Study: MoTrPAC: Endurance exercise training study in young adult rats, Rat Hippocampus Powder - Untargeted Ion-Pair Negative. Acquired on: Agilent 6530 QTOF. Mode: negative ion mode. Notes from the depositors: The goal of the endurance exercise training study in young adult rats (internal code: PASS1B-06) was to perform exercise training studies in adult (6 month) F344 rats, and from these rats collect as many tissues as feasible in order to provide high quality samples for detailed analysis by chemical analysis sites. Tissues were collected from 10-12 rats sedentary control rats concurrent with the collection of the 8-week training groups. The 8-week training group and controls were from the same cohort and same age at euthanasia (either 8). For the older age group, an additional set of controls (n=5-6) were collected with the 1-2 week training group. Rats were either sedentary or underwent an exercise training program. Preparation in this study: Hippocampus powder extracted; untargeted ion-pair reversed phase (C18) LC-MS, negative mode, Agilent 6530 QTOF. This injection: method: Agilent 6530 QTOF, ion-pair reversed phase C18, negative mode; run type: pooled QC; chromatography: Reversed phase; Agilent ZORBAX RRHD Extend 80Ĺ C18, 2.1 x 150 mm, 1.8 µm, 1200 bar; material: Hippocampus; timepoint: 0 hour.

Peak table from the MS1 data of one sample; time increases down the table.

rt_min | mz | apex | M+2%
2.03 | 416.978 | 8.7e2 | -
2.03 | 708.890 | 8.4e2 | -
2.03 | 618.920 | 7.5e2 | -
2.03 | 510.938 | 7.3e2 | -
2.03 | 838.948 | 7.2e2 | -
2.05 | 463.012 | 2.3e3 | -
2.05 | 538.999 | 1.9e3 | -
2.05 | 474.968 | 1.6e3 | -
2.05 | 656.963 | 1.5e3 | -
2.05 | 592.939 | 1.3e3 | -
2.05 | 796.960 | 1.3e3 | -
2.05 | 674.943 | 1.2e3 | -
2.05 | 299.007 | 1.2e3 | -
2.05 | 710.873 | 8.9e2 | -
2.05 | 762.961 | 8.7e2 | -
2.05 | 820.940 | 8.3e2 | -
2.05 | 676.937 | 8.2e2 | -
2.05 | 552.886 | 8.1e2 | -
2.05 | 398.981 | 7.8e2 | -
2.06 | 621.000 | 2.4e3 | -
2.06 | 574.952 | 1.3e3 | -
2.06 | 734.925 | 1.1e3 | -
2.06 | 632.956 | 1.1e3 | -
2.06 | 518.952 | 9.8e2 | -
2.06 | 696.985 | 9.2e2 | -
2.06 | 641.975 | 7.4e2 | -
2.06 | 884.970 | 7.0e2 | -
2.06 | 778.989 | 7.0e2 | -
2.06 | 718.970 | 6.9e2 | -
2.08 | 492.954 | 8.1e2 | -
2.11 | 442.042 | 1.2e3 | -
2.11 | 1062.015 | 1.0e3 | -
2.11 | 1052.945 | 8.0e2 | -
2.11 | 502.060 | 7.9e2 | -
2.11 | 564.988 | 7.6e2 | -
2.11 | 460.013 | 7.0e2 | -
2.13 | 420.058 | 8.6e2 | -
2.13 | 542.015 | 6.9e2 | -
2.15 | 612.190 | 1.3e3 | -
2.15 | 982.026 | 1.2e3 | -
2.15 | 546.037 | 1.2e3 | -
2.16 | 415.148 | 1.3e3 | -
2.16 | 562.205 | 1.1e3 | -
2.16 | 524.046 | 8.2e2 | -
2.16 | 509.106 | 8.1e2 | -
2.18 | 491.132 | 2.0e3 | -
2.18 | 180.067 | 2.0e3 | -
2.18 | 673.112 | 9.6e2 | -
2.18 | 573.135 | 9.2e2 | -
2.18 | 359.149 | 9.0e2 | -
2.18 | 465.146 | 8.2e2 | -
2.18 | 644.211 | 7.4e2 | -
2.18 | 718.061 | 7.1e2 | -
2.20 | 568.223 | 1.2e3 | -
2.20 | 486.222 | 1.2e3 | -
2.20 | 519.131 | 9.5e2 | -
2.20 | 594.233 | 9.3e2 | -
2.21 | 333.142 | 1.2e3 | -
2.21 | 497.151 | 1.0e3 | -
2.21 | 636.056 | 7.8e2 | -
2.21 | 338.054 | 7.7e2 | -
2.21 | 707.141 | 7.1e2 | -
2.23 | 528.070 | 1.4e3 | -
2.23 | 236.004 | 1.1e3 | -
2.23 | 459.117 | 9.8e2 | -
2.25 | 535.998 | 7.3e2 | -
2.25 | 567.020 | 6.5e2 | -
2.26 | 616.088 | 1.5e3 | -
2.26 | 570.052 | 7.6e2 | -
2.28 | 640.972 | 1.1e3 | -
2.28 | 632.958 | 1.0e3 | -
2.28 | 786.047 | 8.8e2 | -
2.28 | 582.006 | 8.7e2 | -
2.28 | 670.027 | 8.2e2 | -
2.28 | 868.034 | 7.7e2 | -
2.28 | 381.010 | 6.6e2 | -
2.30 | 388.052 | 1.3e3 | -
2.30 | 692.075 | 1.0e3 | -
2.31 | 540.105 | 1.5e3 | -
2.31 | 588.028 | 1.2e3 | -
2.31 | 621.008 | 1.1e3 | -
2.31 | 376.098 | 1.1e3 | -
2.31 | 548.036 | 1.0e3 | -
2.31 | 535.101 | 9.0e2 | -
2.33 | 470.056 | 2.0e3 | -
2.33 | 546.042 | 1.7e3 | -
2.33 | 141.017 | 1.7e3 | -
2.33 | 698.097 | 1.3e3 | -
2.33 | 693.183 | 1.3e3 | -
2.33 | 763.147 | 1.2e3 | -
2.33 | 769.169 | 9.5e2 | -
2.33 | 728.030 | 9.0e2 | -
2.33 | 792.050 | 8.8e2 | -
2.33 | 659.104 | 8.0e2 | -
2.35 | 447.173 | 2.6e3 | -
2.35 | 212.090 | 2.6e3 | -
2.35 | 623.132 | 2.5e3 | -
2.35 | 365.169 | 2.4e3 | -
2.35 | 665.303 | 2.3e3 | -
2.35 | 599.142 | 2.0e3 | -
2.35 | 611.179 | 1.9e3 | -
2.35 | 687.162 | 1.8e3 | -
2.35 | 453.192 | 1.7e3 | -
2.35 | 402.159 | 1.7e3 | -
2.35 | 535.197 | 1.4e3 | -
2.35 | 702.223 | 1.1e3 | -
2.35 | 464.037 | 1.0e3 | -
2.35 | 555.235 | 9.1e2 | -
2.36 | 359.150 | 2.5e3 | -
2.36 | 524.264 | 2.4e3 | -
2.36 | 694.205 | 2.3e3 | -
2.36 | 536.218 | 2.3e3 | -
2.36 | 541.128 | 2.3e3 | -
2.36 | 612.200 | 2.3e3 | -
2.36 | 448.193 | 2.0e3 | -
2.36 | 617.114 | 1.9e3 | -
2.36 | 671.323 | 1.9e3 | -
2.36 | 124.008 | 1.8e3 | -
2.36 | 705.137 | 1.7e3 | -
2.36 | 606.269 | 1.7e3 | -
2.36 | 130.088 | 1.7e3 | -
2.36 | 458.101 | 1.6e3 | -
2.36 | 689.295 | 1.6e3 | -
2.36 | 753.327 | 1.5e3 | -
2.36 | 747.307 | 1.5e3 | -
2.36 | 677.343 | 1.5e3 | -
2.36 | 776.209 | 1.5e3 | -
2.36 | 758.236 | 1.3e3 | -
2.36 | 478.143 | 1.3e3 | -
2.36 | 781.119 | 1.3e3 | -
2.36 | 683.271 | 1.2e3 | -
2.36 | 765.278 | 1.2e3 | -
2.36 | 764.258 | 1.2e3 | -
2.36 | 834.221 | 1.2e3 | -
2.36 | 858.209 | 1.1e3 | -
2.36 | 499.068 | 1.1e3 | -
2.36 | 606.178 | 1.0e3 | -
2.36 | 465.145 | 1.0e3 | -
2.36 | 625.129 | 1.0e3 | -
2.36 | 845.166 | 9.9e2 | -
2.36 | 570.143 | 9.4e2 | -
2.36 | 702.292 | 9.1e2 | -
2.36 | 539.126 | 8.2e2 | -
2.36 | 775.099 | 7.6e2 | -
2.36 | 565.146 | 7.4e2 | -
2.36 | 946.145 | 6.8e2 | -
2.38 | 676.233 | 2.5e3 | -
2.38 | 605.159 | 2.4e3 | -
2.38 | 215.065 | 2.1e3 | -
2.38 | 682.253 | 1.9e3 | -
2.38 | 595.340 | 1.9e3 | -
2.38 | 530.198 | 1.8e3 | -
2.38 | 618.222 | 1.7e3 | -
2.38 | 459.125 | 1.6e3 | -
2.38 | 699.117 | 1.5e3 | -
2.38 | 700.224 | 1.4e3 | -
2.38 | 549.216 | 1.4e3 | -
2.38 | 288.077 | 1.4e3 | -
2.38 | 629.152 | 1.3e3 | -
2.38 | 707.130 | 1.3e3 | -
2.38 | 561.170 | 1.3e3 | -
2.38 | 472.051 | 1.2e3 | -
2.38 | 770.188 | 1.1e3 | -
2.38 | 539.017 | 1.0e3 | -
2.38 | 517.138 | 9.7e2 | -
2.38 | 647.160 | 9.5e2 | -
2.38 | 783.113 | 9.2e2 | -
2.40 | 611.180 | 2.2e3 | -
2.40 | 681.145 | 1.9e3 | -
2.40 | 370.080 | 1.5e3 | -
2.40 | 625.201 | 1.4e3 | -
2.40 | 576.106 | 1.4e3 | -
2.40 | 547.148 | 1.4e3 | -
2.40 | 572.099 | 1.2e3 | -
2.40 | 631.220 | 1.2e3 | -
2.40 | 852.195 | 1.1e3 | -
2.40 | 701.114 | 1.0e3 | -
2.40 | 782.230 | 1.0e3 | -
2.40 | 646.029 | 9.4e2 | -
2.40 | 218.110 | 9.0e2 | -
2.40 | 621.127 | 9.0e2 | -
2.40 | 652.140 | 8.4e2 | -
2.40 | 538.216 | 8.2e2 | -
2.40 | 512.074 | 8.1e2 | -
2.40 | 558.076 | 8.1e2 | -
2.40 | 789.139 | 6.6e2 | -
2.41 | 487.132 | 2.3e3 | -
2.41 | 99.926 | 1.5e3 | -
2.41 | 616.092 | 1.5e3 | -
2.41 | 710.048 | 1.4e3 | 62
2.41 | 857.103 | 1.4e3 | -
2.41 | 505.087 | 1.3e3 | -
2.41 | 117.929 | 1.2e3 | -
2.41 | 643.173 | 1.2e3 | -
2.41 | 543.128 | 1.2e3 | -
2.41 | 787.130 | 1.1e3 | -
2.41 | 641.119 | 9.9e2 | -
2.41 | 549.051 | 8.0e2 | -
2.41 | 782.118 | 8.0e2 | -
2.43 | 380.176 | 1.5e3 | -
2.43 | 143.991 | 1.3e3 | -
2.43 | 554.059 | 1.2e3 | -
2.43 | 430.078 | 8.3e2 | -
2.43 | 423.032 | 7.9e2 | -
2.45 | 534.086 | 2.6e3 | -
2.45 | 552.059 | 2.3e3 | -
2.45 | 554.128 | 1.4e3 | -
2.45 | 610.068 | 1.2e3 | -
2.45 | 619.109 | 1.1e3 | -
2.45 | 704.025 | 8.3e2 | -
2.45 | 441.008 | 7.7e2 | -
2.45 | 735.083 | 7.2e2 | -
2.46 | 628.044 | 1.9e3 | -
2.46 | 634.061 | 1.6e3 | -
2.46 | 692.075 | 1.2e3 | -
2.46 | 570.050 | 8.7e2 | -
2.46 | 721.989 | 8.0e2 | -
2.46 | 622.025 | 7.9e2 | -
2.48 | 792.045 | 1.1e3 | -
2.48 | 810.017 | 9.8e2 | -
2.48 | 636.058 | 9.5e2 | -
2.48 | 652.052 | 9.3e2 | -
2.48 | 707.030 | 9.2e2 | -
2.48 | 1080.936 | 7.3e2 | -
2.50 | 505.034 | 1.2e3 | -
2.50 | 786.027 | 9.0e2 | -
2.51 | 687.996 | 1.1e3 | -
2.51 | 374.993 | 9.0e2 | -
2.51 | 774.079 | 8.8e2 | -
2.51 | 664.006 | 7.1e2 | -
2.51 | 822.950 | 6.8e2 | -
2.53 | 381.009 | 1.1e3 | -
2.53 | 785.003 | 6.9e2 | -
2.55 | 558.968 | 1.5e3 | -
2.55 | 456.995 | 1.2e3 | -
2.55 | 674.941 | 1.1e3 | -
2.55 | 592.939 | 1.0e3 | -
2.55 | 644.990 | 9.3e2 | -
2.55 | 740.948 | 7.3e2 | -
2.56 | 656.951 | 1.4e3 | -
2.56 | 658.945 | 1.4e3 | -
2.56 | 734.925 | 1.3e3 | -
2.56 | 690.913 | 9.9e2 | -
2.56 | 816.930 | 8.6e2 | -
2.56 | 622.967 | 7.9e2 | -
2.56 | 882.937 | 7.3e2 | -
2.56 | 594.936 | 6.9e2 | -
2.56 | 633.957 | 6.5e2 | -
2.58 | 562.987 | 1.6e3 | -
2.58 | 703.005 | 1.4e3 | -
2.58 | 714.957 | 1.4e3 | -
2.58 | 598.957 | 1.2e3 | -
2.58 | 814.933 | 1.1e3 | -
2.58 | 576.940 | 1.0e3 | -
2.58 | 696.990 | 9.9e2 | -
2.58 | 632.957 | 9.6e2 | -
2.58 | 696.926 | 8.8e2 | -
2.58 | 878.965 | 8.7e2 | -
2.58 | 838.943 | 8.5e2 | -
2.58 | 890.923 | 8.4e2 | -
2.58 | 680.958 | 7.7e2 | -
2.60 | 638.973 | 2.5e3 | 68
2.60 | 716.936 | 1.3e3 | -
2.60 | 616.919 | 1.2e3 | -
2.60 | 627.017 | 1.2e3 | -
2.60 | 722.973 | 8.9e2 | -
2.60 | 618.926 | 7.8e2 | -
2.60 | 505.000 | 7.5e2 | -
2.60 | 676.941 | 7.4e2 | -
2.60 | 820.944 | 7.3e2 | -
2.61 | 538.998 | 2.2e3 | -
2.61 | 720.970 | 1.9e3 | -
2.61 | 620.998 | 1.7e3 | -
2.61 | 480.985 | 1.7e3 | -
2.61 | 550.889 | 1.5e3 | -
2.61 | 732.935 | 1.2e3 | -
2.61 | 796.961 | 1.0e3 | -
2.61 | 498.985 | 9.6e2 | -
2.61 | 299.006 | 9.5e2 | -
2.61 | 608.905 | 9.5e2 | -
2.61 | 593.951 | 9.2e2 | -
2.61 | 736.931 | 8.8e2 | -
2.61 | 634.949 | 8.6e2 | -
2.61 | 482.985 | 8.4e2 | -
2.61 | 714.876 | 7.9e2 | -
2.61 | 476.964 | 7.6e2 | -
2.61 | 636.975 | 6.8e2 | -
2.61 | 564.985 | 6.8e2 | -
2.61 | 612.915 | 6.8e2 | -
2.63 | 463.012 | 1.7e3 | -
2.63 | 574.951 | 1.4e3 | -
2.63 | 632.889 | 9.0e2 | -
2.63 | 710.878 | 8.7e2 | -
2.63 | 693.922 | 7.8e2 | -
2.63 | 578.930 | 7.1e2 | -
2.63 | 494.936 | 6.8e2 | -
2.63 | 532.976 | 6.5e2 | -
2.65 | 545.014 | 1.4e3 | -
2.65 | 636.887 | 1.4e3 | -
2.65 | 516.955 | 1.3e3 | -
2.65 | 614.922 | 1.3e3 | -
2.65 | 650.929 | 9.8e2 | -
2.65 | 557.972 | 8.8e2 | -
2.65 | 654.842 | 8.6e2 | -
2.65 | 217.854 | 8.0e2 | -
2.65 | 687.919 | 7.6e2 | -
2.65 | 662.931 | 7.6e2 | -
2.65 | 778.927 | 6.7e2 | -
2.66 | 392.966 | 9.4e2 | -
2.66 | 662.987 | 8.8e2 | -
2.66 | 756.938 | 8.6e2 | -
2.66 | 744.991 | 8.0e2 | -
2.66 | 511.950 | 7.3e2 | -
2.68 | 234.975 | 1.3e3 | -
2.68 | 532.922 | 9.9e2 | -
2.68 | 652.919 | 8.0e2 | -
2.71 | 534.921 | 1.0e3 | -
2.71 | 518.951 | 7.2e2 | -
2.80 | 982.010 | 1.1e3 | -
2.81 | 981.999 | 1.1e3 | -
2.85 | 656.949 | 9.1e2 | -
2.86 | 562.981 | 6.8e2 | -
2.88 | 734.928 | 8.1e2 | -
2.90 | 159.941 | 7.1e2 | -
2.91 | 614.915 | 6.6e2 | -
2.98 | 696.925 | 7.0e2 | -
3.00 | 966.000 | 2.1e3 | -
3.00 | 1062.020 | 1.8e3 | -
3.00 | 1155.976 | 1.4e3 | -
3.05 | 514.954 | 6.6e2 | -
3.06 | 640.965 | 6.6e2 | -
3.08 | 381.005 | 8.4e2 | -
3.08 | 99.926 | 6.9e2 | -
3.10 | 650.926 | 8.4e2 | -
3.11 | 576.939 | 8.8e2 | -
3.13 | 696.912 | 8.4e2 | -
3.15 | 632.955 | 9.0e2 | -
3.16 | 574.947 | 1.0e3 | -
3.16 | 700.931 | 6.9e2 | -
3.20 | 558.965 | 1.4e3 | -
3.20 | 574.962 | 1.1e3 | -
3.20 | 498.983 | 1.0e3 | -
3.20 | 562.985 | 9.4e2 | -
3.20 | 532.916 | 9.3e2 | -
3.20 | 712.878 | 7.6e2 | -
3.21 | 614.926 | 8.9e2 | -
3.21 | 680.959 | 8.5e2 | -
3.21 | 614.984 | 7.1e2 | -
3.21 | 717.886 | 6.6e2 | -
3.23 | 299.005 | 8.3e2 | -
3.23 | 374.992 | 7.8e2 | -
3.25 | 534.920 | 7.8e2 | -
3.25 | 634.884 | 6.5e2 | -
3.26 | 757.948 | 6.7e2 | -
3.28 | 674.941 | 9.8e2 | -
3.28 | 538.997 | 9.8e2 | -
3.28 | 529.923 | 9.7e2 | -
3.28 | 504.999 | 8.5e2 | -
3.28 | 693.924 | 8.4e2 | -
3.30 | 740.941 | 9.8e2 | -
3.30 | 658.941 | 7.7e2 | -
3.30 | 611.925 | 7.7e2 | -
3.31 | 516.955 | 1.0e3 | -
3.31 | 662.987 | 9.0e2 | -
3.31 | 690.916 | 6.6e2 | -
3.33 | 474.967 | 1.6e3 | -
3.33 | 511.951 | 1.3e3 | -
3.33 | 716.943 | 8.0e2 | -
3.33 | 422.998 | 7.4e2 | -
3.33 | 159.940 | 7.1e2 | -
3.35 | 574.948 | 1.4e3 | -
3.35 | 796.880 | 7.2e2 | -
3.36 | 714.956 | 8.8e2 | -
3.36 | 476.964 | 8.0e2 | -
3.36 | 982.990 | 7.8e2 | -
3.38 | 381.008 | 9.7e2 | -
3.38 | 816.925 | 6.8e2 | -
3.40 | 392.964 | 7.0e2 | -
3.43 | 605.906 | 7.2e2 | -
3.46 | 640.969 | 1.0e3 | -
3.46 | 692.918 | 8.0e2 | -
3.46 | 687.906 | 6.5e2 | -
3.48 | 576.941 | 1.0e3 | -
3.50 | 669.939 | 6.9e2 | -
3.50 | 622.972 | 6.7e2 | -
3.51 | 504.998 | 8.0e2 | -
3.51 | 734.919 | 7.4e2 | -
3.53 | 118.925 | 7.8e2 | -
3.53 | 748.854 | 6.6e2 | -
3.55 | 234.976 | 7.4e2 | -
3.56 | 217.003 | 1.3e3 | -
3.56 | 618.928 | 7.9e2 | -
3.56 | 658.942 | 7.5e2 | -
3.58 | 710.901 | 7.4e2 | -
3.58 | 750.923 | 7.3e2 | -
3.58 | 425.064 | 6.8e2 | -
3.59 | 443.034 | 7.1e2 | -
3.61 | 982.019 | 9.8e2 | -
3.61 | 199.852 | 9.1e2 | -
3.66 | 718.020 | 9.8e2 | -
